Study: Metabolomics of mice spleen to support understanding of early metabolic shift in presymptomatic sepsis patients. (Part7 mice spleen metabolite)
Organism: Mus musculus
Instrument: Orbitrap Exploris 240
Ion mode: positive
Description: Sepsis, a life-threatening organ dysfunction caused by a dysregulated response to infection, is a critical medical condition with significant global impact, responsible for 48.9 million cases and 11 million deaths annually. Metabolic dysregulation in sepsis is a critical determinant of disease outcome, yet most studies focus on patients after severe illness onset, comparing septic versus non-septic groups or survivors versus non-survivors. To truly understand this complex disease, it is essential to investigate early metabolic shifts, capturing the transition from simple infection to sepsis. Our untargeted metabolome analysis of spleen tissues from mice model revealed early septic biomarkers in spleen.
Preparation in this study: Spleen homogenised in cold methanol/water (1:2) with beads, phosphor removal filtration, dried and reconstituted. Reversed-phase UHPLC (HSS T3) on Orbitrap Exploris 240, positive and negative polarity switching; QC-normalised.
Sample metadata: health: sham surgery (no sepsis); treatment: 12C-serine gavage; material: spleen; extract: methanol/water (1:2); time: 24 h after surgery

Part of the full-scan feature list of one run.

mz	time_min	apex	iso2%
116.071	8.84	1.1e5	-
380.301	8.85	4.4e5	-
344.186	8.85	3.2e5	-
310.201	8.85	3.0e5	-
239.070	8.85	3.0e5	-
277.237	8.85	1.5e5	-
310.310	8.86	1.2e6	-
248.258	8.86	5.3e5	-
351.099	8.86	3.6e5	-
328.215	8.86	1.5e5	-
265.216	8.87	5.3e5	-
195.102	8.87	5.2e5	-
332.292	8.87	3.1e5	-
177.091	8.87	2.0e5	-
248.900	8.87	1.1e5	-
266.209	8.88	1.2e6	-
269.248	8.88	5.0e5	-
223.097	8.88	3.5e5	-
326.146	8.89	1.1e5	-
176.972	8.89	1.1e5	-
309.119	8.90	2.5e5	-
445.276	8.90	1.9e5	-
383.204	8.91	8.8e5	-
378.249	8.91	2.7e5	-
374.327	8.91	1.7e5	-
129.055	8.92	6.8e5	-
223.064	8.92	5.8e5	-
203.128	8.92	4.5e5	-
281.173	8.92	4.1e5	-
143.070	8.92	2.5e5	-
111.044	8.92	2.0e5	-
115.039	8.92	1.8e5	-
683.293	8.92	1.7e5	-
411.094	8.92	1.6e5	-
283.175	8.92	1.5e5	-
226.141	8.92	1.2e5	-
654.259	8.92	1.1e5	-
543.340	8.92	1.1e5	-
299.258	8.92	1.0e5	-
297.082	8.94	1.2e6	-
